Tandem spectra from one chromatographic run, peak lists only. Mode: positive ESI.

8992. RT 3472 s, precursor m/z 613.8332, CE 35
strong (>30%): 316.3628 397.4168 533.8757

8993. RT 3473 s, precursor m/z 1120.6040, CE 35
strong (>30%): 665.9980 707.1319 711.2620 829.1403 858.3423 878.0093 990.0515
medium (5-30%): 574.1971 890.5616 1007.9386

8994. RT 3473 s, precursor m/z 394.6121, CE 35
strong (>30%): 376.2896 377.3625
medium (5-30%): 118.9712 139.0237 209.2146 264.8689 272.1415 289.2498 316.3050 322.0865 333.1810 335.1776 337.3075 341.3066 350.2867 359.1364 375.2946 385.8911

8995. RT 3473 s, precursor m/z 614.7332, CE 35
strong (>30%): 542.1354 563.9907 596.2357 605.2488 606.0609
medium (5-30%): 206.0914 413.4764 418.3441 482.1420 518.3312 524.1796 568.8181 570.6943 573.1687 578.2054 586.3421 603.4001

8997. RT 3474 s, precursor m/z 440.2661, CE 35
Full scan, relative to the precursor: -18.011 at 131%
strong (>30%): 422.3946
medium (5-30%): 129.1736 179.1064 197.1136 299.1540 323.2994 323.9546 327.1993 339.2773 351.1963 353.2186 365.2466 383.8973 395.9969 397.1179 399.2713 419.3748 421.3210

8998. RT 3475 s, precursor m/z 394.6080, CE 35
strong (>30%): 130.9937 239.0829 319.0421 327.1826 353.1038 358.8885 376.1053 377.1908
medium (5-30%): 179.0681 229.0598 273.0402 278.1364 279.0451 283.2965 291.1774 305.2327 345.3360 363.3030

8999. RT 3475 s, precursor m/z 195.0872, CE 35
strong (>30%): 137.9408
medium (5-30%): 154.0099 177.0586
weak (<5%): 133.0281 151.0570

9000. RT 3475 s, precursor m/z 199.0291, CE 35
strong (>30%): 157.9260 181.1340
medium (5-30%): 68.9435 83.0170 86.0306 92.8942 95.0513 96.9780 100.0836 106.9855 110.9785 121.0805 127.9682 139.0221 154.0723 163.0320 168.9998 178.0844

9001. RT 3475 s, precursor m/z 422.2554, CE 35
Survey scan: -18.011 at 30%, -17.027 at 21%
strong (>30%): 147.1834 179.0933 197.2298 365.4348 386.9940 401.1832 404.3782
medium (5-30%): 167.0897 192.9150 199.2136 229.2854 265.1345 310.1109 337.2307 352.1445 359.3741 391.3652 416.4761

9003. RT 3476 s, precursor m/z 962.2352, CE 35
strong (>30%): 619.1168 881.7228 896.0303

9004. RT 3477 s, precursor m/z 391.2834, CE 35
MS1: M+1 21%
strong (>30%): 148.9832 149.9389 279.8741 346.2580 383.8321
medium (5-30%): 133.1459 135.0927 145.1222 157.2042 165.1553 168.0268 198.8921 255.1539 262.9398 302.8741 356.8653 359.1260 375.1166

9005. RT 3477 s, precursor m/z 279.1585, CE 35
strong (>30%): 204.8164
medium (5-30%): 149.0200 166.9041 169.2043 181.1881 235.0015 237.1919 243.2629 261.1183
weak (<5%): 94.9290 111.0649 122.9909 203.2289 221.1449 223.0785 238.0361 250.9179 262.9870

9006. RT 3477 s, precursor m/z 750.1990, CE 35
strong (>30%): 724.8282 736.0842

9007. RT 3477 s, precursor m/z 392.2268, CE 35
strong (>30%): 148.9573 150.0281 166.8282 279.9604 356.9988 374.2896
medium (5-30%): 146.9240 157.0776 168.8478 262.0460 278.7663 294.0839 308.1257 321.3983 331.9597 343.3013 356.1870 366.9217

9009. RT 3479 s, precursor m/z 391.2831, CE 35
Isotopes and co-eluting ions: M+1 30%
strong (>30%): 148.9932 150.0234 279.1582 279.9886 357.0578 374.1938 375.0335
medium (5-30%): 161.0946 162.8805 166.9541 167.9900 199.1997 250.9708 260.9329 261.8560 339.3724 343.2999 356.0580

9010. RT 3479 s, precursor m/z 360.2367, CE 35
strong (>30%): 311.1829 324.6613 329.0896 342.3534 343.3310
medium (5-30%): 217.2402 246.1503 247.2320 253.3088 265.2936 267.1980 284.0393 284.9715 289.1576 289.8202 293.2108 316.3168 325.2728

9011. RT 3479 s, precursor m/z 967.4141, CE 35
strong (>30%): 315.4602 834.0267 848.9007
medium (5-30%): 502.4462

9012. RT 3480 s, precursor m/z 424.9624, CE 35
strong (>30%): 407.3033
medium (5-30%): 122.9574 180.9835 196.9669 210.2296 297.6991 321.2724 329.3768 341.1219 351.3774 352.2084 364.0003 367.0643 370.0589 379.1601 381.1193 388.8293 416.4799

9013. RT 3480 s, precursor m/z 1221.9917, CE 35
strong (>30%): 990.0651 1090.1736
medium (5-30%): 666.0065 765.9957 778.2046 857.6910 878.1047 878.9562 890.1328 970.1769 978.1418 979.1438 991.1460 1070.2068 1091.2427
weak (<5%): 755.1677 880.2847 886.8618

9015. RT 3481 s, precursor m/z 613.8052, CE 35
strong (>30%): 484.4952 521.5688 566.3002 567.2416 594.6342 595.7443 596.5992 603.1836
medium (5-30%): 267.3091 284.3361 427.1152 443.4319 459.1906 480.8427 513.4783 556.6200 576.3427 605.4262

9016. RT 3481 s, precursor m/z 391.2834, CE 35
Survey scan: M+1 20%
strong (>30%): 149.0708 166.9398 279.0637 279.9279 375.4224
medium (5-30%): 137.1095 151.0246 167.7938 181.9233 221.0258 238.9117 318.3145 323.0006 325.3195 329.3366 343.3200 351.0082 357.3655

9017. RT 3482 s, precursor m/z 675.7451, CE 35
strong (>30%): 353.2631 429.3252 512.0118 532.2748 596.8273 630.1477 637.0722 639.4385 657.0745 657.7402 658.7895
medium (5-30%): 577.5906 617.1247 667.0848

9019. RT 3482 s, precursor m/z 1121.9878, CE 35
strong (>30%): 990.0474
medium (5-30%): 324.2761 858.0745 878.0255 879.0670 890.0822 991.1449
weak (<5%): 565.9254 646.1440 657.9572 777.9467 866.3856 969.6917 1036.2969

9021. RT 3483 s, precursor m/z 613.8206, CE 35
strong (>30%): 191.1748 590.3754 596.1448
medium (5-30%): 282.1729 299.3317 504.2407 509.5418 569.2317 595.1293

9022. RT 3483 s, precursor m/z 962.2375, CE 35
strong (>30%): 944.9609

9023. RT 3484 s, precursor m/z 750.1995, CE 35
strong (>30%): 695.0887 717.8538 742.7973
medium (5-30%): 227.7620 596.6646 676.5175 686.2201 691.7310 696.1726 731.5043 732.2343

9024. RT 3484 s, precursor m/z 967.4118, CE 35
strong (>30%): 949.6381 959.2608
medium (5-30%): 878.9488 916.8296 948.6732

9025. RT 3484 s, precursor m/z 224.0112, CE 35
strong (>30%): 182.9676
medium (5-30%): 200.5356 205.2431 207.0344

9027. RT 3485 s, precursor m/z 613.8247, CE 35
strong (>30%): 511.3755 515.2927 570.6772 588.1476 595.3073
medium (5-30%): 307.1232 372.0281 488.9897 556.4421 584.1027 592.5765 597.6160 605.1252

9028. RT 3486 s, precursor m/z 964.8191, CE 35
strong (>30%): 933.6449

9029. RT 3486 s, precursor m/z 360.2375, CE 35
strong (>30%): 219.1986 237.2419 271.1271 289.1640 320.0004 333.1799 342.3613 343.3087
medium (5-30%): 136.9557 165.1954 199.2249 213.2047 215.2140 221.0678 249.0751 263.1558 318.8357 323.9520

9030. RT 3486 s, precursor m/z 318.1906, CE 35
strong (>30%): 169.1129 206.7993 300.8576
medium (5-30%): 272.2770

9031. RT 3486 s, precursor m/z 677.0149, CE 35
strong (>30%): 577.7349 617.9940 631.0259 641.3013 668.7249
medium (5-30%): 658.7928

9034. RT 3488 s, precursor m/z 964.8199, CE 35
strong (>30%): 308.7766 338.6580 917.0966

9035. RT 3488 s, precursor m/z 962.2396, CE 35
strong (>30%): 944.7351 947.1353
medium (5-30%): 463.4740 589.5654 870.7385

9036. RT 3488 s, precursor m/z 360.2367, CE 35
strong (>30%): 288.8511 311.1270 319.3153 341.6905 351.1129
medium (5-30%): 150.9759 181.1161 193.1305 197.0623 208.9567 215.0775 223.1377 231.1279 237.2486 301.1769 329.0720 337.7848 343.2978

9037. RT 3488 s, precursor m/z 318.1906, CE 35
strong (>30%): 300.3099 301.1476
medium (5-30%): 135.0670 141.0440 154.9798 159.0726 207.2482 214.9132 233.1989 242.2603 251.0941 267.1877 271.9593 282.8688
weak (<5%): 137.0400 156.9959 201.0187 272.8320

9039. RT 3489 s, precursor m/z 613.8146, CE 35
strong (>30%): 429.3218 518.0212 537.2589 596.0511

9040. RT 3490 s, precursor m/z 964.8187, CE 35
strong (>30%): 797.6918 898.7394
medium (5-30%): 301.3043 720.4517 742.1859

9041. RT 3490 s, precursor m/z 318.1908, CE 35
strong (>30%): 300.1939 300.9829
medium (5-30%): 97.0705 126.9785 156.9007 164.8304 168.8331 185.1448 199.1405 213.1570 255.2326 275.0910
weak (<5%): 183.0129 189.1411 206.9742 242.1055 268.8917 276.9664

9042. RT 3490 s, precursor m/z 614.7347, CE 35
strong (>30%): 359.0414 555.2225 569.1494 577.8229 587.0080 596.1914 597.1426 608.6161
medium (5-30%): 489.1252 537.4036 542.3914

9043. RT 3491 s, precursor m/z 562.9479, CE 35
strong (>30%): 407.1915 512.9142 520.0593 526.8771 544.3570 545.0659 545.8998
medium (5-30%): 361.1637 482.1468 485.3078 515.6700

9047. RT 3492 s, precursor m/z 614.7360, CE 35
strong (>30%): 542.2016 572.9399 578.5611 595.8660 597.2606 606.0422
medium (5-30%): 453.4292 456.9837 515.5502 533.2719 538.2080 539.3214 552.0269 560.4045 583.4894 588.3541

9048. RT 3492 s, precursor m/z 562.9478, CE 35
strong (>30%): 192.0350 229.0796 260.9892 325.2733 341.0215 350.2809 495.6544 507.0073 526.2125 528.2513 535.1240 547.8807 554.1567
medium (5-30%): 344.6674 414.4597 470.9670 499.2577 545.3785

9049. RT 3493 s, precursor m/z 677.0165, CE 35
strong (>30%): 484.3133 487.3892 640.6368 648.2344 661.6306
medium (5-30%): 289.7393 366.8875 522.2127 621.1113 630.1780 660.2159

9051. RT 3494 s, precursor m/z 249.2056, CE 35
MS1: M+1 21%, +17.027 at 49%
strong (>30%): 172.9540
medium (5-30%): 114.8863 117.0499 174.9650 230.8497
weak (<5%): 100.9108 135.1649 142.9912 191.1066 207.1892

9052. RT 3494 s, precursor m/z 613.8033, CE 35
strong (>30%): 209.1537 345.0750 438.2106 595.3347

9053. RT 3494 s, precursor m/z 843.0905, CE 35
strong (>30%): 582.8239 801.6743 834.6599
medium (5-30%): 824.4714

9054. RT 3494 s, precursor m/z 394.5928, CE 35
strong (>30%): 127.1207 376.2039 377.2538
medium (5-30%): 222.8058 279.1619 281.0036 289.1521 307.3400 333.9570 334.9570 359.2610 371.0442

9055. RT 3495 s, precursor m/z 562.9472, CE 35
strong (>30%): 489.7264 517.4517 518.9014 554.0281
medium (5-30%): 267.1694 365.3848 449.5181 469.8955 471.3504 514.4105 521.9763 524.1529 526.1649 544.6187 545.2609 555.2382

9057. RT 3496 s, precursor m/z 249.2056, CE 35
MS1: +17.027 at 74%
strong (>30%): 172.8787
medium (5-30%): 114.8763 116.9902 174.9418 231.0491
weak (<5%): 149.1600 188.9437 203.1766 206.9242 231.8248

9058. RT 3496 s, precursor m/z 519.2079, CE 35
strong (>30%): 222.1344 478.0790

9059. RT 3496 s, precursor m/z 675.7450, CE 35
strong (>30%): 611.8592 627.1683 629.1467 656.4602 657.7421 658.7407

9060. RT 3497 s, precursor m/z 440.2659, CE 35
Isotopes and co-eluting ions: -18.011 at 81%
strong (>30%): 175.1984 198.9418 352.1387 360.9915 386.8435 417.0668 421.7244 422.3315 431.1800
medium (5-30%): 187.0652 281.0805 337.0245 350.0654 356.1934 399.1985 405.0773 408.0655 409.3410

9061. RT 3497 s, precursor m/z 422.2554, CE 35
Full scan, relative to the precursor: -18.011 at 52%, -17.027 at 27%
strong (>30%): 282.7454 337.3494 351.2482 358.3987 387.1248 391.0259 404.1407 405.3014
medium (5-30%): 136.8446 207.1569 243.2183 279.1513 302.9688 309.3839 362.7514 381.0185 386.0804 400.8476

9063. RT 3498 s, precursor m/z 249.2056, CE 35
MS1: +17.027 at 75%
strong (>30%): 172.9971
medium (5-30%): 115.0608 175.1515 231.2537
weak (<5%): 101.0812 125.0456 133.0621 137.9690 159.1683 190.8007 207.1583 228.1823

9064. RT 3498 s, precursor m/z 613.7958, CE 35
strong (>30%): 366.9609 439.4354 453.4409 469.2684 513.2289 568.1299 595.0395 596.5660
medium (5-30%): 274.9377 411.2249 437.1281 451.1614 454.8195 496.2534

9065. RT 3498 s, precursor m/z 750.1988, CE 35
strong (>30%): 622.7864 715.5772
medium (5-30%): 694.9129

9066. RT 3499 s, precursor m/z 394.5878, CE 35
strong (>30%): 377.3682
medium (5-30%): 248.9911 263.0521 311.3679 330.2093 345.7541 349.1884 359.1865 374.8115 376.4038 386.0593
weak (<5%): 146.9244 169.0906 183.0492

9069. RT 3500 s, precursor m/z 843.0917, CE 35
strong (>30%): 704.2955 827.2737

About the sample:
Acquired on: LTQ-FT (Thermo Fisher Scientific)
Sample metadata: a blank or control run
Data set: Untargeted metabolome analysis of foods using LC-MS (1)
Repository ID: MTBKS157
